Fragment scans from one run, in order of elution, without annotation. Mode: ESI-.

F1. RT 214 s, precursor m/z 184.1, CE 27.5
57.1, 6
69.0, 9
89.0, 40
97.9, 5
101.1, 10
109.0, 24
111.2, 8
113.0, 13
119.1, 4
121.2, 5
122.9, 13
125.0, 7
139.0, 100
140.2, 20
141.0, 27
150.9, 6
155.1, 16
165.1, 79
166.1, 24
167.0, 5
167.9, 5
183.8, 4

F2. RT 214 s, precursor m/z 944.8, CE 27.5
515.3, 6
697.4, 6
776.1, 8
800.7, 16
801.5, 10
817.2, 6
839.9, 8
848.9, 36
849.6, 25
862.9, 6
871.9, 7
890.1, 5
890.9, 8
900.9, 6
904.3, 5
911.8, 10
912.4, 57
913.4, 44
914.3, 11
922.0, 100
923.2, 38
927.0, 7

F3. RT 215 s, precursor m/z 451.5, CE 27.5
207.2, 1
225.1, 100
226.1, 12
333.3, 3
334.3, 1
351.3, 3
367.3, 12
368.3, 2
388.2, 1
432.1, 2
433.3, 55
434.4, 12

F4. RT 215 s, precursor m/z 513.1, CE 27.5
226.8, 1
334.4, 1
393.5, 1
394.3, 1
400.3, 2
425.2, 1
451.4, 100
452.8, 2
453.5, 1
454.4, 2
465.9, 2
468.2, 3
469.1, 3
476.1, 1
479.9, 2
483.0, 2
494.2, 7
495.4, 8
496.4, 5
504.5, 1

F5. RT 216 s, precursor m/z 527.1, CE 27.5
267.9, 5
302.4, 5
338.2, 4
406.5, 7
413.8, 4
451.5, 100
464.1, 7
465.2, 4
467.1, 4
468.4, 6
482.1, 22
483.1, 31
484.1, 4
488.2, 13
495.1, 11
496.8, 4
505.0, 7
508.3, 21
509.3, 40
510.1, 12
513.0, 13
527.3, 6

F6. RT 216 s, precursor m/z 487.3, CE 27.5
324.1, 7
348.2, 6
359.0, 12
367.5, 9
373.3, 8
385.4, 11
407.3, 12
411.5, 14
412.4, 99
413.4, 13
424.1, 8
425.3, 12
426.5, 8
441.4, 13
442.4, 37
443.2, 26
444.3, 12
451.4, 100
452.4, 36
468.2, 37
469.3, 58
470.2, 18

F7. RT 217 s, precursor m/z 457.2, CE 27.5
301.2, 1
311.1, 4
312.3, 2
313.2, 12
314.2, 3
343.2, 14
345.1, 77
346.3, 17
362.2, 1
375.2, 42
377.1, 100
378.2, 22
413.2, 1
441.9, 2

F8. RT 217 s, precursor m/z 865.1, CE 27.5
454.4, 12
485.2, 3
613.1, 21
614.0, 4
632.6, 6
633.4, 4
640.6, 4
641.5, 100
642.3, 8
643.2, 3
689.8, 3
690.4, 6
699.1, 8
719.4, 3
828.2, 4
833.0, 5
834.1, 4
842.2, 8
843.5, 4
846.3, 8
847.5, 8
856.1, 18

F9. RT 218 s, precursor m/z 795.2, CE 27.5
375.0, 1
657.4, 2
671.4, 2
701.4, 1
717.1, 1
717.8, 3
742.5, 5
743.4, 3
763.9, 1
772.0, 1
776.6, 15
777.5, 6
785.5, 100
786.1, 82
787.2, 7

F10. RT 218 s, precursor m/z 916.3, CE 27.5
803.2, 1
805.0, 1
806.1, 1
851.0, 1
851.9, 1
871.4, 1
872.5, 2
884.5, 2
890.2, 2
893.3, 1
896.7, 1
897.7, 7
898.5, 6
906.8, 100
907.6, 22

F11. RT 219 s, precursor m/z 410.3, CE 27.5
128.0, 34
129.2, 1
146.1, 2
153.9, 2
219.1, 9
220.1, 2
263.2, 59
264.2, 9
281.2, 49
282.1, 6
329.2, 11
330.3, 1
331.4, 36
348.3, 7
365.3, 1
366.2, 2
367.2, 2
374.3, 2
379.6, 4
382.0, 1
392.2, 100
393.3, 20

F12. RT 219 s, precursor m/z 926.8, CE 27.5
813.8, 8
833.5, 5
834.3, 4
845.6, 5
846.5, 3
850.4, 5
853.6, 18
866.5, 3
872.2, 6
881.7, 5
883.4, 4
894.7, 5
895.8, 5
903.6, 16
907.7, 15
909.0, 12
912.2, 4
914.3, 6
916.0, 5
917.5, 100
918.2, 99
919.1, 10

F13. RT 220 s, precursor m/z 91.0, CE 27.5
59.0, 5
70.9, 7
89.0, 4
90.9, 100

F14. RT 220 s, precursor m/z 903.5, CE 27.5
397.2, 12
448.3, 13
454.3, 15
470.2, 13
471.4, 15
505.4, 27
511.4, 12
562.4, 32
567.2, 22
584.4, 11
619.4, 43
620.3, 17
624.4, 12
641.4, 17
732.4, 32
733.5, 12
754.4, 43
755.3, 18
789.4, 24
790.3, 11
885.4, 100
886.4, 43

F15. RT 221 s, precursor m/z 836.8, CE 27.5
454.3, 19
577.5, 11
605.7, 10
613.0, 56
613.9, 10
632.5, 7
640.7, 22
641.5, 100
642.5, 14
699.0, 15
709.6, 5
727.8, 6
736.7, 10
793.2, 5
800.2, 6
804.4, 9
805.5, 6
806.4, 6
818.5, 9
819.2, 9
826.7, 21
827.6, 26

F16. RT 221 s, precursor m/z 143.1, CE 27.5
98.9, 1
125.1, 2
143.0, 100

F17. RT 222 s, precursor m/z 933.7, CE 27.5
591.3, 11
674.4, 6
675.3, 5
681.6, 31
682.5, 9
700.9, 5
708.9, 5
710.1, 100
711.0, 16
758.5, 8
767.7, 13
833.6, 7
855.9, 5
872.1, 11
901.0, 6
901.9, 7
902.9, 5
910.8, 5
912.0, 5
915.7, 5
923.4, 6
924.6, 18

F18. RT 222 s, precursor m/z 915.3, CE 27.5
713.5, 1
774.2, 3
786.7, 2
802.1, 1
830.2, 2
834.0, 2
843.2, 2
851.1, 2
861.9, 1
869.3, 2
879.3, 1
881.4, 3
883.9, 3
892.6, 9
893.4, 9
894.3, 4
896.4, 2
897.8, 20
898.6, 6
906.7, 100
907.6, 14
913.3, 1

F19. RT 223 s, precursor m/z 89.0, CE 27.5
88.1, 6
88.9, 100

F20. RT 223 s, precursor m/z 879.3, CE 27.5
482.3, 8
591.8, 3
627.1, 16
628.0, 3
646.7, 8
655.6, 100
656.5, 12
657.1, 5
704.4, 6
713.1, 13
713.9, 3
732.7, 3
750.9, 3
751.7, 5
768.7, 4
779.1, 6
841.8, 3
848.2, 7
860.8, 6
861.4, 3
869.9, 14
870.6, 9

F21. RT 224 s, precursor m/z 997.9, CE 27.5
709.9, 6
719.3, 16
720.3, 7
738.4, 5
739.3, 5
745.6, 51
746.6, 20
765.2, 20
766.1, 5
773.9, 100
774.7, 68
775.5, 6
822.7, 16
823.8, 5
831.7, 17
897.7, 16
898.5, 6
953.6, 4
966.7, 6
979.9, 10
980.7, 10
988.7, 15

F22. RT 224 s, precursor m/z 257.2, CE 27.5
195.1, 49
196.2, 5
239.1, 100
240.2, 16

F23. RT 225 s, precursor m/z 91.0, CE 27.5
59.0, 6
70.9, 7
89.0, 5
90.9, 100

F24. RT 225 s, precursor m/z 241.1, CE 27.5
195.1, 1
198.0, 100
199.1, 11
223.1, 1
225.0, 1
241.0, 4

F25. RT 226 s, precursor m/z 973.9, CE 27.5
714.7, 30
728.4, 18
729.4, 6
740.9, 9
743.2, 18
743.9, 5
750.2, 100
751.1, 33
769.7, 9
777.4, 10
778.4, 84
779.2, 78
780.1, 8
827.1, 17
836.1, 18
837.2, 6
873.8, 21
874.4, 9
896.2, 15
952.3, 5
956.0, 22
964.6, 8

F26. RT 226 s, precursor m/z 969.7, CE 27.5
648.3, 8
710.2, 29
719.3, 18
720.4, 5
736.6, 9
738.7, 17
745.7, 90
746.6, 29
765.1, 16
773.4, 25
774.0, 56
774.7, 100
822.7, 12
831.8, 17
869.3, 20
870.3, 5
876.1, 5
938.1, 6
951.6, 12
952.6, 5
960.0, 13
960.8, 10

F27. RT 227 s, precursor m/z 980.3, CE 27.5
671.3, 7
719.4, 6
720.7, 12
721.5, 13
739.3, 5
741.3, 10
742.4, 9
743.4, 7
749.5, 28
756.6, 87
757.5, 13
778.3, 5
784.1, 20
785.1, 100
786.1, 22
833.9, 13
842.6, 29
879.7, 13
880.7, 4
948.9, 5
949.7, 7
963.0, 8

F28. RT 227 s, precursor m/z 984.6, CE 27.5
679.4, 6
725.5, 17
728.5, 9
747.1, 5
748.2, 6
750.3, 13
751.4, 9
753.9, 13
754.6, 14
761.0, 41
761.6, 44
780.1, 4
788.5, 17
789.7, 100
790.6, 15
838.2, 12
847.2, 29
848.1, 11
884.9, 19
920.3, 5
954.2, 5
975.9, 5

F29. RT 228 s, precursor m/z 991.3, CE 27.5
670.5, 4
732.7, 7
740.9, 4
741.6, 4
760.7, 10
763.3, 4
765.7, 3
767.6, 31
795.2, 16
796.1, 53
797.2, 10
844.5, 8
845.1, 8
853.7, 100
854.6, 20
858.2, 3
891.3, 5
923.7, 3
960.6, 3
968.2, 3
970.5, 5
982.3, 4

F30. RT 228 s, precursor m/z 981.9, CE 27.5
670.3, 6
719.4, 6
721.1, 21
721.9, 6
741.4, 9
742.5, 13
749.4, 9
750.1, 11
756.8, 100
757.6, 26
784.4, 17
785.0, 41
785.7, 87
786.6, 11
833.8, 8
842.8, 35
843.7, 19
847.4, 4
880.2, 13
880.9, 5
949.3, 4
971.6, 7

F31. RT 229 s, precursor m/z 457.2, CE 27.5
184.1, 2
267.3, 2
283.9, 1
299.2, 2
311.1, 7
312.1, 2
313.1, 17
314.2, 4
343.2, 23
345.1, 100
346.2, 22
360.2, 2
362.1, 2
375.2, 57
376.5, 23
377.2, 84
378.2, 19
442.1, 1

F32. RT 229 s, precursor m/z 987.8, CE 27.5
728.6, 39
729.4, 11
755.8, 7
756.7, 18
757.5, 16
764.2, 100
765.0, 26
783.6, 12
792.4, 95
793.3, 68
817.8, 5
840.8, 8
841.6, 12
850.1, 13
851.0, 8
887.8, 23
888.6, 8
910.0, 7
956.6, 4
969.4, 10
970.2, 12
978.5, 9

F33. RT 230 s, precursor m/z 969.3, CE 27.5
648.5, 5
649.4, 4
710.2, 20
719.3, 16
720.4, 6
736.4, 4
737.3, 3
738.6, 16
745.7, 64
746.5, 14
764.1, 3
765.0, 12
774.1, 100
775.1, 16
822.6, 10
831.5, 6
832.2, 4
869.1, 17
870.2, 6
951.3, 5
952.1, 4
960.0, 8

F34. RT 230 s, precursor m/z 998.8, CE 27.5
739.6, 21
740.5, 4
756.5, 7
761.1, 7
768.2, 18
768.9, 5
775.2, 97
776.0, 22
778.4, 13
779.5, 6
794.5, 6
802.8, 26
803.7, 100
804.5, 20
852.0, 8
852.7, 6
861.2, 42
862.1, 15
898.7, 13
899.5, 5
978.0, 5
990.2, 5

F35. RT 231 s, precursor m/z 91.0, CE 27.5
59.0, 7
70.9, 6
88.9, 3
90.9, 100

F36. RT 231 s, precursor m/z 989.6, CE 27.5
728.9, 23
729.7, 9
755.6, 6
756.7, 10
757.7, 15
764.4, 68
765.1, 20
765.7, 11
784.0, 5
784.7, 3
792.2, 27
793.1, 100
794.2, 13
841.6, 10
850.6, 15
888.2, 21
889.3, 6
910.4, 7
923.6, 3
957.3, 6
970.2, 8
979.2, 41

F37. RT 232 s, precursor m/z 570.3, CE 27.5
332.7, 1
344.0, 3
376.1, 36
377.2, 13
388.1, 5
390.3, 3
408.3, 100
409.3, 18
432.1, 2
450.1, 2
538.3, 9
539.4, 2
551.0, 2
552.3, 3
553.1, 1

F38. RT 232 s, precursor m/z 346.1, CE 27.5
162.0, 100

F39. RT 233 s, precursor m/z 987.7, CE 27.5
728.7, 27
756.7, 15
757.5, 6
764.1, 83
765.2, 12
783.5, 5
791.8, 23
792.7, 100
793.6, 7
841.3, 8
843.5, 12
844.2, 7
850.2, 9
876.3, 5
887.4, 7
888.2, 15
894.6, 6
910.5, 6
965.0, 7
969.7, 12
970.5, 7
978.6, 8

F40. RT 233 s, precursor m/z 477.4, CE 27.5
233.0, 3
281.4, 2
305.3, 2
314.0, 2
343.3, 3
344.4, 1
359.1, 1
373.5, 1
391.3, 100
392.3, 21
415.3, 81
416.3, 17
432.6, 3
433.4, 3
434.2, 2
441.0, 2
458.0, 1
459.3, 61
460.4, 14

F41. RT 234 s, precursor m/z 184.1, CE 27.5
57.0, 3
58.9, 6
68.0, 3
69.0, 12
72.1, 4
87.0, 4
89.0, 50
94.9, 3
109.0, 15
115.7, 4
125.0, 29
132.8, 3
139.0, 100
139.8, 16
141.1, 42
142.8, 7
151.0, 7
153.1, 13
164.2, 14
165.1, 50
165.9, 10
167.9, 6

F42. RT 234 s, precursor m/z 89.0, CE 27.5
88.9, 100

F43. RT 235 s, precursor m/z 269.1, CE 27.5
181.1, 2
225.1, 100

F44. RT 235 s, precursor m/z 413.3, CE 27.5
167.3, 5
173.1, 4
247.9, 4
263.1, 3
283.5, 5
285.0, 6
333.5, 5
337.1, 12
338.2, 45
341.0, 3
350.2, 11
351.2, 7
354.4, 11
355.1, 100
368.4, 12
369.2, 37
370.0, 16
393.9, 9
395.2, 15
396.4, 17
397.0, 6
398.0, 4

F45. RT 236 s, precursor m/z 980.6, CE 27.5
721.7, 34
742.4, 8
749.9, 9
750.5, 6
756.9, 49
757.5, 36
758.2, 6
776.8, 7
784.8, 23
785.7, 100
786.5, 11
834.3, 8
843.2, 16
871.6, 4
880.4, 9
881.1, 10
881.7, 4
903.5, 7
912.3, 3
949.6, 7
962.7, 6
971.7, 6

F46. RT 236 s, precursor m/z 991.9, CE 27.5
732.6, 31
742.4, 5
743.5, 4
754.1, 5
761.0, 24
761.7, 9
764.4, 13
765.4, 5
768.1, 93
769.2, 19
795.7, 18
796.7, 100
797.6, 29
845.2, 11
845.9, 5
853.9, 23
854.7, 24
855.4, 7
891.3, 4
891.9, 14
962.1, 5
982.6, 7

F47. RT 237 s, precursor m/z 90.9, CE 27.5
58.9, 6
71.0, 7
89.0, 4
90.9, 100

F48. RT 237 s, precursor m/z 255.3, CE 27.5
74.0, 8
86.8, 15
97.3, 10
101.1, 7
113.3, 12
120.2, 40
139.3, 6
165.2, 8
173.1, 8
179.4, 8
183.6, 7
192.1, 19
193.2, 14
197.1, 10
211.1, 56
212.2, 15
222.0, 12
226.9, 16
228.3, 15
236.1, 31
237.1, 100
255.3, 59

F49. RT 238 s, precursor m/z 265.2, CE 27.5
92.9, 13
94.2, 1
109.0, 100
110.0, 2
154.9, 1
171.0, 4
178.1, 7
179.2, 6
180.1, 1
189.1, 1
193.0, 6
194.0, 4
206.9, 5
219.1, 2
221.1, 13
223.2, 1
232.1, 2
237.0, 2
246.2, 7
247.1, 5
248.0, 1
265.2, 2

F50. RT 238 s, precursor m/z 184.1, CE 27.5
56.8, 4
59.1, 4
69.0, 13
86.9, 4
88.9, 82
92.1, 6
93.1, 6
97.1, 5
98.8, 4
109.1, 14
120.8, 4
125.3, 10
126.2, 4
136.9, 9
139.1, 100
140.3, 18
141.1, 13
153.2, 14
155.0, 24
165.1, 75
167.0, 26
167.9, 4

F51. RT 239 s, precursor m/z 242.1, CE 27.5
141.0, 1
181.1, 59
182.1, 4
197.2, 6
198.2, 3
199.1, 1
212.9, 3
223.1, 3
225.1, 100
226.1, 10

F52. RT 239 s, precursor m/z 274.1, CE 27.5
200.0, 7
228.9, 2
230.2, 100
231.3, 13
244.8, 1
250.9, 1
256.1, 1

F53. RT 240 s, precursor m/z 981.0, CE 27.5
721.5, 25
742.3, 8
743.4, 6
748.2, 7
750.2, 16
757.2, 90
758.3, 8
776.4, 11
777.3, 5
784.8, 14
785.7, 100
786.7, 17
834.4, 10
843.4, 19
852.2, 6
880.4, 15
887.4, 5
903.7, 6
918.4, 6
950.5, 9
963.7, 14
971.8, 14

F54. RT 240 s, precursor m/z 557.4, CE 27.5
377.1, 6
379.2, 100
380.3, 18
394.4, 8
395.3, 52
396.4, 9
409.5, 3
437.5, 4
438.5, 3
466.3, 5
495.2, 3
512.3, 5
513.5, 7
514.3, 9
515.3, 3
524.5, 3
526.0, 4
538.0, 4
539.2, 10
540.2, 7
542.8, 3
547.5, 4

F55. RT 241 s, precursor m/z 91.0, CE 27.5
58.9, 5
71.0, 8
88.9, 3
91.0, 100

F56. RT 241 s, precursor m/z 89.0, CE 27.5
88.9, 100

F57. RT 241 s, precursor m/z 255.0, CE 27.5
94.9, 5
126.0, 12
152.2, 11
153.0, 6
154.0, 12
183.1, 10
192.1, 9
193.2, 17
195.1, 5
209.6, 12
210.2, 31
210.9, 59
211.5, 12
214.9, 5
217.7, 18
219.1, 17
222.1, 18
223.0, 10
236.2, 34
237.1, 100
238.1, 9
255.4, 53

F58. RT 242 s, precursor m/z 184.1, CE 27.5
63.9, 3
69.0, 4
88.9, 67
93.0, 9
97.0, 4
101.1, 8
102.1, 7
111.1, 4
121.1, 3
123.1, 7
124.2, 3
139.0, 100
139.9, 4
140.9, 23
141.7, 5
152.9, 4
155.1, 18
164.1, 5
165.1, 28
166.0, 8
167.1, 14
184.2, 6

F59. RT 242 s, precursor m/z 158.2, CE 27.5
157.2, 7
158.1, 100

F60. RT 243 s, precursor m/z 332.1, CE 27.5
120.0, 2
167.1, 4
211.0, 15
245.1, 100
246.1, 5
287.2, 1
313.3, 1
314.1, 1

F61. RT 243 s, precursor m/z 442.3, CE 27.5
127.9, 27
145.9, 29
162.0, 6
203.1, 8
208.0, 5
269.2, 19
270.1, 7
312.4, 7
313.2, 38
314.1, 7
352.2, 9
353.3, 5
354.4, 7
355.2, 11
397.2, 11
398.2, 20
399.4, 9
400.9, 7
419.7, 7
423.2, 37
424.2, 100
425.2, 17

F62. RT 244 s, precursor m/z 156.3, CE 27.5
101.1, 1
111.0, 1
112.1, 1
113.1, 1
125.1, 1
126.9, 1
136.0, 1
137.1, 1
137.8, 1
139.0, 1
156.3, 100

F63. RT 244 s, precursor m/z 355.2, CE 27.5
193.2, 5
237.1, 26
267.2, 3
311.2, 100

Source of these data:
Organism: Rattus norvegicus
Instrument: Thermo Q Exactive Orbitrap
Study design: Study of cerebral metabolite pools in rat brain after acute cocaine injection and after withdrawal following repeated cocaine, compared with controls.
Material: brain tissue
Method: negative mode, reversed phase C18-PFP
Sample: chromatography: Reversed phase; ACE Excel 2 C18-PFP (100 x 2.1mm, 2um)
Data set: Cocaine administration and withdrawal
